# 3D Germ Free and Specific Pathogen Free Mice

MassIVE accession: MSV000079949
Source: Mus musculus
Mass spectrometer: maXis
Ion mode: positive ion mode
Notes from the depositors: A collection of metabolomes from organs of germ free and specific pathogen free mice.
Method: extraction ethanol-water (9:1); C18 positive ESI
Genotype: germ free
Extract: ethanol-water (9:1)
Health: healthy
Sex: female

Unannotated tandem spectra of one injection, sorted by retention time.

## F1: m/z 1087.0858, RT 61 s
mz,intensity
120.082,9
146.080,5
166.085,21
166.815,7
167.100,5
211.057,10
315.175,5
670.133,4
745.034,4
765.872,6
785.476,4
790.487,5
821.194,4
871.061,4
901.084,6
919.243,5
922.008,100
923.001,29
924.024,10
927.210,5
943.985,4
950.654,5
954.581,4

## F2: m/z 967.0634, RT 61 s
mz,intensity
173.047,6
204.038,5
210.054,9
210.074,8
268.134,8
292.045,6
324.099,5
479.362,5
512.141,5
615.078,5
638.126,8
661.940,5
668.719,5
677.972,6
698.839,5
701.985,5
702.865,5
708.108,6
710.962,5
750.584,5
752.928,4
767.165,8
778.355,7
788.962,5
802.014,5
815.167,6
833.080,7
895.543,7
905.487,5
911.863,5
922.007,100
922.117,11
922.161,10
923.015,29
924.005,17
949.325,10

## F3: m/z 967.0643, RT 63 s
mz,intensity
156.875,7
188.065,8
240.012,9
318.200,6
388.155,5
441.097,5
523.359,5
533.186,5
542.971,5
612.050,5
616.563,8
687.957,6
689.000,6
698.640,6
708.018,7
710.904,7
726.834,8
731.101,6
747.211,6
758.557,8
762.948,6
781.225,8
783.193,6
850.225,5
856.921,8
915.167,6
921.028,7
922.014,100
922.199,7
923.011,22
923.425,9
924.015,5
925.064,6
926.750,8
946.919,6
959.765,6

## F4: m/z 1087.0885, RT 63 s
mz,intensity
120.077,7
165.142,8
166.086,22
166.138,9
167.064,4
175.120,8
205.039,7
206.039,8
227.078,5
274.088,7
281.013,5
340.157,5
597.803,6
631.135,7
699.807,7
702.191,5
703.503,7
709.924,5
729.017,6
730.886,6
760.874,7
831.039,5
869.830,6
886.950,7
908.696,4
921.779,7
921.921,6
922.008,100
922.152,7
923.003,24
923.739,7
923.996,6
925.020,5
943.973,4
948.002,5
963.655,5

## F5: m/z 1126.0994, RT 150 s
mz,intensity
132.080,5
133.856,5
144.083,4
146.063,12
147.064,4
188.070,86
189.071,14
205.098,100
205.167,5
206.098,18
281.116,4
309.215,5
600.134,5
622.530,5
689.209,5
710.078,5
800.619,5
823.977,4
845.410,5
850.695,4
904.202,5
922.009,31
922.125,5
923.011,8
924.019,5
925.008,6
934.591,5
985.961,4
995.716,5

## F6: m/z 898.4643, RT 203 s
mz,intensity
90.912,10
97.030,10
120.085,10
129.107,10
133.055,8
138.051,9
138.117,10
156.047,10
173.104,8
217.084,9
232.090,10
263.152,10
306.220,9
318.164,11
340.183,10
346.097,9
348.134,9
427.012,9
429.248,9
436.192,9
446.262,22
447.255,18
448.265,14
458.652,10
468.694,9
516.231,11
522.286,9
533.246,9
569.182,10
596.837,12
604.187,9
635.337,9
722.222,10
794.231,9
895.457,11
898.467,100

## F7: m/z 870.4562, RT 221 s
mz,intensity
129.104,14
213.086,17
215.142,19
231.173,14
232.076,13
243.137,13
287.131,13
287.164,14
296.191,15
301.124,17
345.158,18
372.076,16
398.167,84
399.167,20
415.187,17
469.241,24
480.205,17
497.238,36
498.229,33
499.236,13
535.152,13
574.196,13
594.270,18
622.289,18
628.330,100
629.332,34
630.336,30
640.301,27
642.281,21
652.314,14
721.347,14
739.349,22
740.367,15
812.655,13
852.455,15
870.461,73

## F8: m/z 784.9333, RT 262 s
mz,intensity
271.061,17
272.057,5
339.863,4
355.265,4
462.264,23
463.266,6
478.258,4
480.276,100
481.278,29
482.278,6
496.261,5
498.285,23
499.287,9
516.295,15
520.268,4
538.277,64
539.281,29
540.283,6

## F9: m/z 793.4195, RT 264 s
mz,intensity
126.026,11
131.091,5
159.117,4
201.121,5
239.768,5
337.250,13
338.077,4
338.252,7
432.835,5
450.303,5
462.267,36
463.269,13
465.274,5
480.275,100
480.559,4
481.280,44
482.276,9
498.288,30
500.208,6
516.303,5
517.299,9
536.231,4
538.277,18
554.250,11
555.266,5
786.923,5

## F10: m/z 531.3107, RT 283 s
mz,intensity
86.105,5
126.023,14
143.090,7
147.115,5
157.109,6
159.119,9
160.118,9
199.181,5
206.082,5
208.065,17
209.130,10
212.148,7
225.163,18
227.142,39
241.196,5
245.191,9
253.163,6
262.110,7
305.215,6
319.244,19
320.257,8
337.253,60
338.254,15
352.157,7
355.257,7
355.296,5
380.304,10
396.047,6
398.298,7
462.264,100
462.333,8
463.269,23
478.266,6
480.277,20
481.277,6
500.214,6

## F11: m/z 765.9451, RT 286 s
mz,intensity
337.253,16
338.258,5
339.256,5
352.164,4
447.044,5
462.267,100
462.328,11
463.269,37
464.274,30
465.278,14
480.278,82
481.283,27
482.286,11
498.289,71
498.357,4
499.290,27
500.287,16
501.289,4
516.297,42
517.305,22
518.295,6
522.285,9

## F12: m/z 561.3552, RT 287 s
mz,intensity
84.091,15
119.088,16
131.085,18
149.142,18
161.131,15
173.130,16
183.120,17
184.152,15
184.824,16
199.149,21
203.146,17
211.071,18
227.106,20
227.144,19
227.179,25
237.162,23
241.196,15
310.268,17
315.196,17
319.241,30
336.854,18
337.252,56
338.258,43
355.253,23
371.183,16
396.233,17
404.210,16
443.173,15
462.267,100
463.233,18
463.270,73
464.272,29
480.274,22
481.279,23
554.242,20
561.356,32

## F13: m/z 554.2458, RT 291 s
mz,intensity
86.103,16
88.060,13
120.086,15
124.048,14
131.051,13
149.016,12
157.100,15
177.070,13
180.975,13
183.161,12
191.178,12
197.096,16
201.085,13
206.131,14
217.086,14
227.117,12
230.158,15
235.087,13
249.760,13
255.151,13
258.142,12
264.139,15
269.112,15
270.052,16
275.713,17
302.201,14
363.173,12
373.185,12
411.698,15
413.293,14
437.742,12
474.327,12
495.273,12
518.220,17
536.243,19
554.244,100

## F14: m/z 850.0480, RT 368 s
mz,intensity
88.043,11
112.088,9
119.087,11
129.102,11
165.104,9
188.147,8
221.952,8
230.113,8
245.092,8
258.970,9
267.139,8
293.065,7
301.176,8
328.231,8
357.896,8
383.205,7
402.203,8
415.210,7
433.047,7
436.724,8
437.195,100
438.198,50
439.449,8
445.239,8
468.284,7
513.663,11
550.995,8
556.562,9
579.300,8
591.260,8
602.981,7
628.307,9
789.397,8
807.995,29
808.100,8
829.950,8

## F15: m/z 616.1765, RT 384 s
mz,intensity
86.099,2
129.052,2
145.054,2
186.982,1
207.102,2
211.254,1
284.144,2
292.127,1
311.147,1
331.803,2
381.942,2
384.245,2
434.944,2
440.062,2
443.877,2
457.228,3
458.237,2
459.287,1
468.182,2
473.150,2
498.147,5
516.298,3
518.106,2
533.053,1
541.360,1
544.147,2
555.171,6
557.165,31
557.251,3
557.307,2
558.164,10
559.036,2
559.170,2
579.587,2
614.178,6
616.177,100

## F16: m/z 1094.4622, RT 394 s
mz,intensity
184.074,13
198.010,7
229.149,8
468.974,9
471.142,6
478.295,9
478.388,6
500.264,8
501.264,6
511.197,5
520.324,7
524.275,9
526.291,9
552.765,6
558.923,6
568.334,7
592.269,7
593.263,6
594.285,6
599.335,6
609.255,6
613.162,9
614.205,6
614.306,7
616.109,6
616.176,100
616.275,6
617.177,41
617.570,6
618.177,24
621.640,6
730.945,7
737.231,6
841.432,6
867.896,6
970.523,6

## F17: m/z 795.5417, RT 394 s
mz,intensity
110.072,14
129.837,11
169.139,12
183.794,11
186.170,14
195.151,14
201.116,15
209.113,18
225.081,12
243.027,12
277.134,12
288.152,11
337.293,21
338.290,13
377.203,13
386.872,13
438.241,11
441.331,21
447.175,13
455.187,13
457.185,12
473.193,14
474.191,21
501.295,14
514.186,11
516.237,22
519.138,13
523.241,11
529.424,13
638.151,11
654.174,11
656.143,12
713.105,12
738.262,14
782.482,12
795.539,100

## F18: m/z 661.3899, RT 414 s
mz,intensity
147.045,13
200.139,12
207.941,12
227.087,10
227.186,14
249.183,12
255.937,12
320.965,11
341.214,13
342.210,11
361.142,10
381.235,12
389.210,13
459.246,11
475.210,13
475.221,16
480.351,12
485.267,10
485.358,100
485.479,11
486.272,16
486.361,20
490.000,11
492.186,11
514.190,11
544.331,21
556.201,11
558.183,12
562.260,11
568.253,10
589.145,11
590.086,12
598.192,10
616.706,10
617.182,16
618.184,34

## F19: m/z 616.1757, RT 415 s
mz,intensity
117.096,5
120.079,4
122.072,4
125.099,5
147.043,4
151.079,4
173.091,5
191.109,5
213.156,5
217.095,4
227.174,4
239.113,4
252.924,4
292.307,3
294.115,4
301.317,5
313.272,3
322.873,4
339.289,5
351.178,4
483.147,4
488.229,4
488.493,4
493.223,4
497.138,4
516.248,4
517.179,4
554.407,4
557.164,29
558.168,22
559.169,5
564.143,4
592.445,4
614.181,13
614.363,4
616.177,100

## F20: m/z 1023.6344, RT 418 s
mz,intensity
104.108,25
104.125,5
105.114,6
184.071,4
239.731,5
260.135,4
298.171,4
316.189,5
450.363,7
485.266,7
509.742,5
516.753,5
522.357,34
523.363,9
538.219,4
539.978,5
541.623,5
544.335,100
545.338,17
546.345,7
596.278,4
616.178,5
639.291,4
666.330,5
801.985,6
844.334,5
870.292,6

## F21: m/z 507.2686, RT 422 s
mz,intensity
95.062,13
100.124,13
104.111,14
112.125,11
123.111,10
157.067,9
168.073,11
168.958,10
176.993,59
177.995,14
184.073,100
185.076,10
193.084,10
195.002,66
195.033,12
196.015,12
204.200,13
269.031,12
312.155,13
313.271,56
314.277,16
317.257,11
320.267,15
321.207,10
321.253,9
353.230,11
366.301,14
381.250,13
405.182,11
415.217,11
416.231,17
460.208,16
465.155,10
501.233,10
505.344,12
507.271,23

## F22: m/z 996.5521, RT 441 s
mz,intensity
120.088,7
152.033,6
177.002,7
195.006,5
203.142,8
207.997,6
233.184,6
304.140,6
309.166,8
342.258,7
421.272,5
444.248,9
462.270,8
471.250,12
472.253,11
483.244,8
484.350,7
524.379,7
526.273,5
527.177,8
530.285,6
546.355,27
547.354,9
548.294,100
549.295,26
549.405,5
550.294,5
552.564,6
565.253,6
570.262,8
582.275,5
662.795,6
667.373,7
743.548,6
808.575,6
910.453,6

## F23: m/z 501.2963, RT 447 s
mz,intensity
107.090,5
120.965,4
125.133,4
195.008,4
227.090,5
341.301,10
368.153,5
381.301,5
443.252,15
461.264,100
462.268,7
501.303,4

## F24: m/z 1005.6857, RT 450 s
mz,intensity
104.107,14
184.074,7
195.095,6
247.105,7
247.147,6
317.222,8
428.307,6
458.299,8
467.043,8
476.412,8
482.325,6
486.146,6
488.288,6
489.290,6
505.313,7
517.337,10
523.395,6
523.823,6
524.371,100
524.471,7
525.373,48
529.077,10
546.149,7
546.353,43
547.350,22
550.450,7
551.056,6
594.300,6
596.419,6
604.319,7
607.333,7
622.178,6
661.153,7
688.197,6
740.273,10
942.087,7

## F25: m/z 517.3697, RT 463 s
mz,intensity
87.046,13
89.004,12
98.062,16
118.064,12
122.063,15
135.114,16
145.013,10
146.999,16
164.918,9
184.071,16
216.095,10
217.163,13
233.193,10
237.046,13
264.899,11
274.332,13
279.133,9
287.201,12
303.187,12
311.190,9
313.209,12
322.309,11
369.206,11
370.238,9
386.207,15
388.355,16
389.260,13
399.250,10
417.929,10
444.221,11
447.335,16
458.120,11
459.236,14
465.185,12
505.339,12
517.368,100

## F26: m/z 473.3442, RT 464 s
mz,intensity
109.102,7
127.068,7
137.137,7
149.014,5
153.128,5
166.089,7
169.084,8
178.000,6
184.088,5
185.967,6
187.080,7
187.126,6
205.125,6
208.039,7
214.153,6
216.118,7
226.964,4
230.029,7
233.008,5
281.143,5
283.163,6
288.003,7
301.145,10
311.189,8
324.042,4
326.278,7
337.870,4
343.214,7
355.786,6
373.227,5
388.261,6
393.867,6
404.254,6
419.227,5
449.536,6
473.343,100

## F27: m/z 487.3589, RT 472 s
mz,intensity
91.054,14
109.102,13
133.064,8
139.151,9
141.081,9
155.006,13
162.056,11
185.046,9
186.963,12
201.167,12
203.928,9
207.128,9
208.179,12
215.175,7
246.994,8
263.036,8
270.140,7
284.207,7
288.162,9
291.295,8
308.157,9
311.190,9
314.273,9
321.239,7
335.932,12
341.093,7
351.253,8
358.822,9
363.284,13
377.205,7
384.214,10
393.910,7
410.200,8
420.229,9
421.158,7
487.362,100

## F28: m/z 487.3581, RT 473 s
mz,intensity
102.091,5
122.103,5
131.083,6
137.095,4
155.085,5
161.022,5
165.058,4
175.000,5
193.073,5
204.070,5
211.115,6
223.031,7
250.766,5
269.245,4
270.143,5
299.271,4
311.189,4
314.128,6
329.201,5
331.216,5
333.140,4
335.288,6
340.271,8
353.177,6
362.211,4
363.290,5
367.186,5
368.813,7
371.076,4
408.988,4
429.221,4
429.258,4
435.794,4
469.430,4
475.739,7
487.361,100

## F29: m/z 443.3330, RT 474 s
mz,intensity
97.067,7
107.089,8
119.042,7
123.060,7
123.104,7
147.050,8
149.026,6
161.096,10
163.109,7
165.056,9
167.105,8
181.127,7
182.079,9
183.045,5
205.122,7
207.099,6
216.981,6
227.148,10
241.137,5
247.116,7
279.163,9
311.189,5
329.200,6
353.189,5
358.088,6
368.217,7
373.308,6
390.210,6
399.206,5
399.242,5
400.996,6
425.452,7
427.497,7
441.294,7
441.340,5
443.333,100

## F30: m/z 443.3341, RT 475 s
mz,intensity
84.080,9
98.988,6
109.106,7
123.049,6
123.119,5
137.067,8
143.083,6
147.043,5
147.117,5
155.011,7
161.123,5
162.046,4
171.140,4
182.078,5
184.050,4
187.053,5
208.133,5
226.147,5
236.966,4
237.119,5
257.280,5
268.124,9
279.156,5
289.256,6
290.105,4
291.353,6
315.291,7
317.084,4
320.124,6
361.302,5
363.264,5
381.312,5
384.202,4
399.238,4
441.297,5
443.334,100
